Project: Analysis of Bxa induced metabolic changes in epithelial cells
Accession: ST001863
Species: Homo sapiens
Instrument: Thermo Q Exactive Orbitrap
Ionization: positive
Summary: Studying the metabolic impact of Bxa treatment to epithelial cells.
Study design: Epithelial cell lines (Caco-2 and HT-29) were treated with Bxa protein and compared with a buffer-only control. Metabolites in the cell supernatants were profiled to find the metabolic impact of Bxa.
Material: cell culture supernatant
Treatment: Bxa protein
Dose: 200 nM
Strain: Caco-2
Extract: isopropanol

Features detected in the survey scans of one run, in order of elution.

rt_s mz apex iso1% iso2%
379 425.061 3.1e4 - -
379 266.173 1.8e4 - -
379 205.068 8.0e4 8 -
379 250.178 4.3e4 - -
379 438.298 1.9e4 - -
379 337.212 1.8e4 - -
379 134.032 1.7e4 - -
380 444.223 3.1e4 28 -
380 421.233 2.1e4 - -
380 105.070 1.3e5 7 -
380 681.495 4.2e4 - -
380 245.075 1.7e4 - -
381 158.027 9.5e4 - -
381 423.064 9.5e4 15 -
381 355.202 3.4e4 24 -
382 681.997 3.5e4 42 -
382 284.165 3.5e4 21 -
382 223.988 2.1e4 - -
382 195.123 2.0e4 - -
382 482.324 1.8e4 - -
383 303.884 2.4e4 - -
383 199.108 3.0e4 - -
383 500.839 2.6e4 - -
383 476.307 1.1e5 22 -
383 433.093 7.2e4 - -
383 160.076 7.1e4 9 -
383 250.988 4.0e4 - -
383 523.855 3.3e4 39 -
383 146.081 1.7e4 - -
384 165.113 6.2e4 11 -
384 198.149 3.3e4 - -
384 481.262 1.9e4 - -
384 667.479 2.5e4 83 -
385 125.986 2.7e4 - -
385 424.364 2.0e4 - -
385 397.081 2.0e4 - -
385 74.096 1.3e5 - -
385 121.065 2.3e4 - -
386 296.046 9.2e4 - -
386 138.091 5.5e4 - -
387 703.508 4.3e4 92 -
387 444.223 2.9e4 24 -
387 182.081 1.7e4 - -
387 132.102 5.6e4 - -
387 371.316 5.4e4 27 -
387 83.060 4.3e4 - -
387 468.390 2.1e4 - -
387 316.212 1.7e4 - -
387 385.379 5.6e4 22 -
387 107.070 2.1e4 - -
387 185.115 2.0e4 - -
387 113.964 1.8e4 - -
388 171.085 1.7e5 - -
388 163.133 1.2e5 - -
388 214.144 2.3e4 - -
388 172.133 5.0e4 - -
388 229.155 2.5e4 - -
388 139.988 2.3e4 - -
389 285.290 1.7e4 - -
389 152.071 1.8e5 - -
389 74.096 1.5e5 - -
389 130.086 2.2e4 - -
389 157.097 4.8e4 - -
389 504.296 3.4e4 38 -
390 236.939 1.1e5 - -
390 182.985 4.7e4 - -
390 303.884 5.4e4 - -
390 184.986 4.2e4 - -
390 158.961 3.4e4 - -
390 125.090 1.8e4 - -
390 494.812 1.8e4 - -
391 614.484 2.3e4 - -
391 689.492 2.1e4 34 -
391 324.077 1.7e4 - -
391 228.069 2.0e4 - -
392 114.066 3.2e4 - -
392 197.173 3.2e4 - -
392 496.421 1.9e4 - -
392 226.952 1.9e4 - -
392 156.138 1.0e5 8 -
392 100.112 3.6e4 - -
392 170.077 2.6e4 - -
392 348.138 2.4e4 31 -
392 226.107 2.2e4 - -
392 231.116 2.0e4 - -
392 146.980 1.8e5 - -
392 171.149 1.6e5 10 -
392 313.882 3.2e4 - -
392 726.023 2.5e4 47 -
392 263.900 1.7e4 - -
392 381.870 1.7e4 - -
393 102.128 1.4e5 7 -
393 170.078 8.3e4 - -
393 139.123 1.9e4 - -
393 128.107 3.4e4 - -
394 136.048 8.6e4 - -
394 725.521 2.7e4 42 -
394 153.074 3.5e4 - -
395 217.015 2.8e4 - -
395 790.575 5.8e4 53 -
